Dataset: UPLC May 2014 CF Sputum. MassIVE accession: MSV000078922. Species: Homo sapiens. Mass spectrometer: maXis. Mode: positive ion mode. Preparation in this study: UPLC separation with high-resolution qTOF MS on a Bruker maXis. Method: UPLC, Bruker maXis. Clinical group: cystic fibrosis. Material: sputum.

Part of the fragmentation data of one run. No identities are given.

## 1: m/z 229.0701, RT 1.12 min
50-100%: 94.018 103.023 112.029
15-50%: 65.943 99.004 101.007 107.011 112.995 117.012 119.008 131.001 135.022 155.030 164.984

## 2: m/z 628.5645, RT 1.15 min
50-100%: 168.057 554.513
15-50%: 205.045 229.034 230.221 305.110 351.817 491.005 495.394 496.488 537.030 555.011 556.022 564.041

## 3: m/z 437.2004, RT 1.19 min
50-100%: 254.057 272.003 365.011 437.202
15-50%: 145.010 192.985 255.892 265.967 266.980 272.903 290.925 291.078 384.982 433.810

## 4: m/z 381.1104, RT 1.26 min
50-100%: 98.973 114.059 129.004 175.035 187.031 205.040 217.064 225.936 251.056 343.988 357.009
15-50%: 171.063 191.043 233.037

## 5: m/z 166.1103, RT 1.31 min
50-100%: 112.990
15-50%: 103.003 111.005 112.027 116.963 118.959 146.977 158.974 161.966
0-15%: 98.977 159.002

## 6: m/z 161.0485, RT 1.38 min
50-100%: 113.004 131.004
15-50%: 72.901 86.022

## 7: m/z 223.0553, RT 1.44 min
50-100%: 87.030 95.036 98.975 103.021 104.039 110.977 126.018 128.970 130.985 141.057 144.983 163.959 174.982
15-50%: 148.987

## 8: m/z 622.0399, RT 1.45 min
50-100%: 149.010 527.002
15-50%: 131.003 134.009 175.033 253.986 259.091 342.912 400.868 473.447 526.542 527.505 528.501 618.427

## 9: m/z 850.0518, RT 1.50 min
50-100%: 807.989
15-50%: 171.059 435.849 465.864 552.712 586.815 616.747 637.722 679.458 771.674 785.767 808.079 809.020 809.114

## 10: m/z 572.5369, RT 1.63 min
50-100%: 526.501
15-50%: 131.001 527.014
0-15%: 171.054 175.920 223.058 402.901 426.876 439.973 478.484 527.008 527.509 531.226 535.492

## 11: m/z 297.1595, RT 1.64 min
50-100%: 131.071 149.079
15-50%: 46.051 111.024 113.080 119.072 130.013 133.963 162.012 174.937 175.029 176.989 207.078 228.970

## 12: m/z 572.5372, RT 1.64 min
50-100%: 526.502 527.005 536.559
15-50%: 58.941 171.061 277.037 295.043 366.840 387.875 432.977 439.927 478.488 526.552 547.000

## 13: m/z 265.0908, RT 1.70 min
50-100%: 171.063
15-50%: 117.017 124.017 143.038 172.065 177.053 187.056
0-15%: 99.004 103.021 115.035 134.980 143.991 160.978 161.041

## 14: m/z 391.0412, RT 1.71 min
50-100%: 149.024
15-50%: 148.079 167.042 179.091 188.053 192.000 213.996 284.889 288.958 295.057 299.039 299.173 301.005 302.965

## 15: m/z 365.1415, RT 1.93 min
50-100%: 112.989 156.977 159.049 177.029 187.027 216.959 235.940 237.001 251.014 257.255 273.895
15-50%: 89.918 144.032 213.002

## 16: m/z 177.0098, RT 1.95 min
50-100%: 95.035 133.037
15-50%: 98.972 100.967 103.022 105.015 107.060 110.035 112.026 119.030 129.072 131.003 146.974 158.135

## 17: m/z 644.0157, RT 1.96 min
50-100%: 157.013 187.025 205.043 498.492 526.505 554.518
15-50%: 135.005 456.959 460.822 475.184 492.601 527.000 527.506 555.024

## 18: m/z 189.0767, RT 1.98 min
50-100%: 98.027 112.032 116.989
15-50%: 105.015 112.992 118.071 128.934 131.017 132.977 134.099
0-15%: 62.076 115.087

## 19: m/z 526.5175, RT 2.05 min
50-100%: 437.196 483.272 526.525
15-50%: 250.982 317.130 325.811 345.162 367.858 393.439 431.229 437.225 447.428 478.528 479.468

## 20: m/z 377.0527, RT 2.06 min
50-100%: 187.027 223.004 303.017
15-50%: 113.968 117.082 136.939 171.063 184.002 189.036 204.974 208.994 209.014 221.090 241.006

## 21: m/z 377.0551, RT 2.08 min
50-100%: 99.042 136.926 157.018 158.020 163.153 285.002
15-50%: 112.987 123.018 169.021 205.044 223.010 257.006 275.094 276.171

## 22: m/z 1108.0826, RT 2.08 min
50-100%: 187.057 554.524
15-50%: 93.093 107.056 171.069 186.978 189.065 528.516 553.746 554.560 555.497 900.666 922.978 944.013

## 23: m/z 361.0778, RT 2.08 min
50-100%: 143.029 173.037 180.071 213.070 240.957 247.088
15-50%: 80.938 117.018 177.042 206.975 207.980 233.135 271.033 272.886

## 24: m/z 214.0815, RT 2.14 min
50-100%: 94.017 103.023 131.035
15-50%: 112.027 112.992 118.029 140.042 168.054
0-15%: 88.022 88.993 101.998 109.025 111.015 121.034

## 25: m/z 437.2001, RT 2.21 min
50-100%: 162.896 177.010 183.104 187.024 218.946 255.062 268.963 272.144 289.161 299.032 303.113 308.046 319.020 320.926

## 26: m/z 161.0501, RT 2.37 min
50-100%: 96.037 103.024 114.021
15-50%: 101.015 104.020 105.016 113.023 114.995 116.025 119.089 130.998 131.054 146.070 146.968

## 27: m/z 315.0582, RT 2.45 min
50-100%: 131.002 168.051 171.063 187.031 205.040 223.008
15-50%: 103.025 131.030 140.041 149.050 157.079 224.119 225.003 252.999

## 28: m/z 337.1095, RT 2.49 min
50-100%: 164.985 171.065 208.985
15-50%: 149.004 151.013 176.007 180.937 183.002 184.133 189.972 192.149 205.142 230.009 247.063

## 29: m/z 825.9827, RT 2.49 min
50-100%: 161.865 172.061 187.048 321.985 544.775 593.824 628.805 630.371 661.279
15-50%: 78.881 262.940 509.468 807.237 823.018

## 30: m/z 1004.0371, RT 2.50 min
50-100%: 249.098 815.370 943.992
15-50%: 167.999 171.061 172.059 263.098 357.922 725.662 728.707 764.553 944.974 944.995 945.060
